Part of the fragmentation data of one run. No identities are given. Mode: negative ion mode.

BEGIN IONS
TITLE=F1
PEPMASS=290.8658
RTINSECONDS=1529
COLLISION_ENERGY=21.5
71.0592 12
71.0631 8
71.0663 9
164.8882 7
258.8757 100
END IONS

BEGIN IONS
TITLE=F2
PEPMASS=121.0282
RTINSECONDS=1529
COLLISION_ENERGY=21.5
50.9266 3
94.0284 4
96.8876 2
101.0732 3
121.0282 100
END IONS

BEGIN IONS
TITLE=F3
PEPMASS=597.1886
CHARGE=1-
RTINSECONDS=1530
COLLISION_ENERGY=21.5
100.9323 19
112.9839 12
115.9193 45
158.9745 100
END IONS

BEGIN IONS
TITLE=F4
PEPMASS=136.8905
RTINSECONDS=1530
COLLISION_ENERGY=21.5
63.0306 2
93.0331 26
93.0445 4
120.9304 2
136.8905 100
END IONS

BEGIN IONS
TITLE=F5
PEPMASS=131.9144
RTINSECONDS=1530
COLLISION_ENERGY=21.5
99.9243 8
100.9322 7
115.9193 100
END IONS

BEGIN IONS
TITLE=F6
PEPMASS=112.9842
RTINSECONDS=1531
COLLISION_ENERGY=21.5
68.9942 100
112.9842 9
END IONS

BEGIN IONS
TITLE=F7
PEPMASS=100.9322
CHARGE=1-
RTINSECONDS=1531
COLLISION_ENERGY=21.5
83.9292 1
95.0897 1
100.9321 100
END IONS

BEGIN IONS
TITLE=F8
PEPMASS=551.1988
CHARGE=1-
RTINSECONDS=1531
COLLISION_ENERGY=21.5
68.9942 12
112.9842 100
END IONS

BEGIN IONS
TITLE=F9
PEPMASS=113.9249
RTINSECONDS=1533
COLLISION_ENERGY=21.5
68.9942 100
69.9976 86
97.9299 9
113.9248 76
END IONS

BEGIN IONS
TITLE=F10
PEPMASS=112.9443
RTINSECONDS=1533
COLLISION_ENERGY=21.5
68.9942 100
END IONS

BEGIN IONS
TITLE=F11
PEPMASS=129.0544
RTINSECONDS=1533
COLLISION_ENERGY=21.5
73.0531 25
85.0280 100
99.9243 69
101.0230 26
104.8959 22
129.0549 32
END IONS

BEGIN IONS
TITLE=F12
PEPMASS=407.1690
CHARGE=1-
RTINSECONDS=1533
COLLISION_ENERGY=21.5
52.9909 4
68.9942 6
112.9842 100
398.2924 5
END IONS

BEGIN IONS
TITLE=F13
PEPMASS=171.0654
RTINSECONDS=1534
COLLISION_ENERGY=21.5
78.8891 9
99.0806 11
112.9843 11
127.0751 100
127.1116 12
168.0521 9
171.0655 59
END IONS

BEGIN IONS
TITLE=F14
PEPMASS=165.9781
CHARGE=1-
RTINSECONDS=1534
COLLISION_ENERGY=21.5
134.0054 2
165.9782 100
END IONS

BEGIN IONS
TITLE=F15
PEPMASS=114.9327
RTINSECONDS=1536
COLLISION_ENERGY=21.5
68.9943 42
97.9298 11
99.9243 60
114.9327 100
END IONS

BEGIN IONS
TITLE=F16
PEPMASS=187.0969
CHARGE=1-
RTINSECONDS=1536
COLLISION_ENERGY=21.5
59.0124 4
70.0413 6
70.0456 11
75.9392 2
99.9240 5
115.9193 3
125.0959 43
142.8970 16
143.0705 2
143.8975 16
158.8920 27
159.8928 28
187.0969 100
END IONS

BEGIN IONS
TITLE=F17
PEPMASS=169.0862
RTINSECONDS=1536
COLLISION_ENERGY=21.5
69.9323 40
69.9365 9
97.0645 14
125.0596 14
125.0958 100
169.0863 54
END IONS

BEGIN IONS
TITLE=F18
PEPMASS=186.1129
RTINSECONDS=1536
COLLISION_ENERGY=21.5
125.0959 66
127.8877 6
139.8882 8
140.8851 3
141.9043 5
142.8971 20
158.8921 30
186.1127 100
END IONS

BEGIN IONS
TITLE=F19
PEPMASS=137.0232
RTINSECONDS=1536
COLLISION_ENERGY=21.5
93.0331 100
108.0201 15
108.8978 7
122.9589 7
137.0234 92
END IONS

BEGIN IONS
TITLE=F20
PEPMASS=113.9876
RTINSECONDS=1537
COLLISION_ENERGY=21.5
68.9942 100
69.9976 81
97.9298 9
113.9875 17
END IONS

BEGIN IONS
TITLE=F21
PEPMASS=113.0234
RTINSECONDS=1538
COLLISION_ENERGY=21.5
68.9942 100
END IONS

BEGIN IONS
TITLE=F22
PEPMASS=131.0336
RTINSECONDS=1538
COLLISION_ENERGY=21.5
69.0329 12
70.9138 53
80.9687 9
84.8991 9
85.0641 29
87.0436 88
99.9242 37
113.9248 100
131.0336 40
END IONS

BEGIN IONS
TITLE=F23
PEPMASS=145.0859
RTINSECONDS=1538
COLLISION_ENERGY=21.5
70.9341 5
83.0487 8
99.9242 5
100.9322 37
101.0592 8
101.9324 5
115.9194 100
116.9195 11
145.0861 5
END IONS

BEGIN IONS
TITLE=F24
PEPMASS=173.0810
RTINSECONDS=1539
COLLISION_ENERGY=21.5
52.9966 3
59.0124 7
73.9171 3
111.0802 44
115.9193 4
116.9272 5
127.1112 6
129.0908 7
129.8781 4
173.0810 100
END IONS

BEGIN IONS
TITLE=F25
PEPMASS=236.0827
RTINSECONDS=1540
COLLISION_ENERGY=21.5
91.9300 20
93.9720 6
103.9188 41
107.9251 9
111.1326 6
133.9773 7
146.9376 9
162.8929 7
174.0091 27
176.0244 83
178.0399 100
184.8231 6
190.9273 9
194.0346 6
203.9410 17
204.9411 13
208.2474 6
236.0833 26
END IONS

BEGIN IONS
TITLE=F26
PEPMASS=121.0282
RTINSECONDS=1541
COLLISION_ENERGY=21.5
86.0610 3
94.0285 4
121.0282 100
END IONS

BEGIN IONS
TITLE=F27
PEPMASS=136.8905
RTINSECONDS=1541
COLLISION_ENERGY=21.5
70.0137 15
70.1015 2
76.8954 2
84.9905 1
93.0330 16
111.0823 1
129.9263 2
136.8905 100
END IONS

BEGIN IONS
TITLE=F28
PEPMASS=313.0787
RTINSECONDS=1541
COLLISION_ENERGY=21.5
75.0073 43
91.0206 100
297.0469 7
END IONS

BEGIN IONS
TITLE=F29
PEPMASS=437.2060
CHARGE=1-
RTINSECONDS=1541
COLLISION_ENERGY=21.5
68.9943 10
70.8160 25
112.9842 100
185.4273 5
280.8448 4
END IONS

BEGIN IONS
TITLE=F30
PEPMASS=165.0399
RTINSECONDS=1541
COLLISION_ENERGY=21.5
121.0284 24
149.0084 100
165.0405 66
END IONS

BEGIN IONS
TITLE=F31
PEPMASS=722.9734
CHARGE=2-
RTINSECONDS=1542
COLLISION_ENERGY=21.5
152.9944 6
277.2173 22
279.2330 100
280.2364 19
413.2120 13
415.2251 28
591.3575 7
722.9728 7
1165.7036 9
1166.7025 7
1167.7040 4
END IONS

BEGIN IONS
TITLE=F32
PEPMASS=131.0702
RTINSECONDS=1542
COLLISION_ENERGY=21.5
64.9374 10
71.0590 19
71.0633 27
71.0667 15
85.0643 29
87.0437 90
99.9243 27
113.9250 100
131.0700 56
END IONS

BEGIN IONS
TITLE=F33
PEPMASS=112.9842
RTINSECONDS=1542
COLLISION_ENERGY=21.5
68.9943 100
112.9843 8
END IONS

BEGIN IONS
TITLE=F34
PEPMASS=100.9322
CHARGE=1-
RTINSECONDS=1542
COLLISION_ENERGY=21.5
68.0631 1
100.9321 100
END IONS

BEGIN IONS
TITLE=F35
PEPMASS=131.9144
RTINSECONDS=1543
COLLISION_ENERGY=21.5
99.9243 8
100.9320 8
115.9194 100
END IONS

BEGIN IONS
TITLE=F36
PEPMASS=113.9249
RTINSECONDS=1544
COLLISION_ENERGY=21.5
59.0486 5
68.9942 100
69.9976 84
97.9299 5
113.9249 65
END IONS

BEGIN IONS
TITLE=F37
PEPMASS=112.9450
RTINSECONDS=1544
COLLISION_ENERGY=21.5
68.9942 100
END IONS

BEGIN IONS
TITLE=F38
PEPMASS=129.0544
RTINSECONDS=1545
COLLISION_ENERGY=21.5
85.0280 100
85.0644 26
99.9246 33
129.0540 51
END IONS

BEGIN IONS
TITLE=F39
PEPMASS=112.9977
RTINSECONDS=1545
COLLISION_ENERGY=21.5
68.9942 100
END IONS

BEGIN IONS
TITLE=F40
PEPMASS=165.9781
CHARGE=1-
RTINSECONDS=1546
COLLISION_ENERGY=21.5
71.0064 6
165.9781 100
END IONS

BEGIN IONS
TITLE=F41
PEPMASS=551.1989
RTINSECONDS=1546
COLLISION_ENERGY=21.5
68.9942 12
112.9842 100
END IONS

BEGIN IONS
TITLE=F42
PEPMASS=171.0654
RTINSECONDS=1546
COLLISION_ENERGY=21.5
58.0108 12
82.0801 10
109.0640 12
126.0036 11
127.0752 100
127.1112 11
171.0644 61
END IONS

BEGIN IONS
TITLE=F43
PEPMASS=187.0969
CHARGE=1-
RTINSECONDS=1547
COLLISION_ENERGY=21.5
99.9244 3
116.9274 3
125.0595 3
125.0959 49
142.8973 17
143.8977 16
158.8922 23
159.8929 25
169.0856 2
187.0968 100
END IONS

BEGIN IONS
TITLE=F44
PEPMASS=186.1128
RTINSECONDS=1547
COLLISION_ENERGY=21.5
59.0122 3
69.9310 6
69.9351 22
73.9738 2
96.1237 3
125.0959 60
139.8882 3
141.9036 5
142.0945 3
142.8970 19
158.8919 26
186.1127 100
END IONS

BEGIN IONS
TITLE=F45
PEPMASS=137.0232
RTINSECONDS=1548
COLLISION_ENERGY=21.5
65.9888 8
93.0331 100
93.0441 14
108.0203 15
137.0235 96
END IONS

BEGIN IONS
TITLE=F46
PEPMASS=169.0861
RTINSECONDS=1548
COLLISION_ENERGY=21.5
71.0486 6
83.0490 5
97.0645 12
125.0594 12
125.0958 100
134.8637 7
164.9904 5
169.0862 47
END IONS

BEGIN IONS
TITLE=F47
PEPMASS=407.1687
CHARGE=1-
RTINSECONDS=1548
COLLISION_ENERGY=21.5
68.9941 11
69.9329 60
100.0187 5
112.0492 5
112.9842 100
182.8466 6
190.1200 6
END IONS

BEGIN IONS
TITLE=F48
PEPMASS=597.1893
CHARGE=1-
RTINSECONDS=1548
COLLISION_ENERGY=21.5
100.9322 16
112.9842 17
115.9193 36
158.9744 100
551.3826 4
END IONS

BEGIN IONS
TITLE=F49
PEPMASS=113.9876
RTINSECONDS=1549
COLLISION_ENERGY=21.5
68.9942 100
69.9976 89
97.9299 10
113.9876 17
END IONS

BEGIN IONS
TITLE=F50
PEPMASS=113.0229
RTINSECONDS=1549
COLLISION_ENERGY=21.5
68.9942 100
END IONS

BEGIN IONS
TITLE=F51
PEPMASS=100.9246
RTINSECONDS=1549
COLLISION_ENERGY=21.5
52.9826 1
57.0329 2
58.9982 1
83.9294 2
100.9246 100
END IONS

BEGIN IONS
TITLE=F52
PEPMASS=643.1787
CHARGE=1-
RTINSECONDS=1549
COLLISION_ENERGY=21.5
70.8847 25
100.9319 20
115.9193 47
158.9745 100
216.8381 4
483.8099 4
547.8074 5
END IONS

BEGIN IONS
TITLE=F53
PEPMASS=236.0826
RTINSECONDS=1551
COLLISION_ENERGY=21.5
56.0260 5
87.9239 8
88.9529 5
91.9298 19
92.0237 4
103.9188 31
145.9295 10
146.9375 5
162.8930 6
174.0087 19
176.0245 65
178.0401 100
190.9281 8
203.9410 13
204.9399 21
236.0826 25
END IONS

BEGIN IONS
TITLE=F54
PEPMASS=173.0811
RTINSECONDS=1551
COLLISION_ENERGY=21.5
59.0123 5
80.8949 3
99.9243 7
100.9433 3
111.0434 3
111.0802 49
115.9193 5
116.9272 5
129.0905 5
129.8779 29
131.8786 3
145.0349 5
173.0810 100
END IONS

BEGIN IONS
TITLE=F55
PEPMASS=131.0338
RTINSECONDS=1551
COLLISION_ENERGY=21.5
69.0330 8
70.0910 15
70.0953 48
85.0643 21
87.0439 56
99.9242 24
113.9249 100
131.0336 25
END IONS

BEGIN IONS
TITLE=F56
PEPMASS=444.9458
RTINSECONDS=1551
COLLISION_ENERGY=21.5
51.4047 7
52.1188 7
55.9650 7
66.4206 7
67.9619 7
69.6381 100
73.4223 7
222.3395 7
236.3548 7
291.6039 8
355.9868 7
END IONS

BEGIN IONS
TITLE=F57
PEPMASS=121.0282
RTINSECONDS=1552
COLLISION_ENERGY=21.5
94.0286 5
94.9262 3
121.0282 100
END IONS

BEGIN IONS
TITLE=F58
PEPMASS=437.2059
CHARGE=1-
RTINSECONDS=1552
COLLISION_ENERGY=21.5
68.9943 10
112.9843 100
END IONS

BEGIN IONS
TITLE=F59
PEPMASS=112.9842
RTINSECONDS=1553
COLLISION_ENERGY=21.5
68.9943 100
112.9842 10
END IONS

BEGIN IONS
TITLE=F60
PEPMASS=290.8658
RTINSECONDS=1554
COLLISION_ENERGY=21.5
112.9844 9
164.8882 11
258.8756 100
END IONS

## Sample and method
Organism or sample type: Solanum lycopersicum
Acquired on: Thermo Q Exactive Plus Orbitrap
Strain: Moneymaker
Material: roots
Treatment: control (no waterlogging)
Extract: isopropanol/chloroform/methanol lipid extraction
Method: C30 reversed phase, negative mode
Sample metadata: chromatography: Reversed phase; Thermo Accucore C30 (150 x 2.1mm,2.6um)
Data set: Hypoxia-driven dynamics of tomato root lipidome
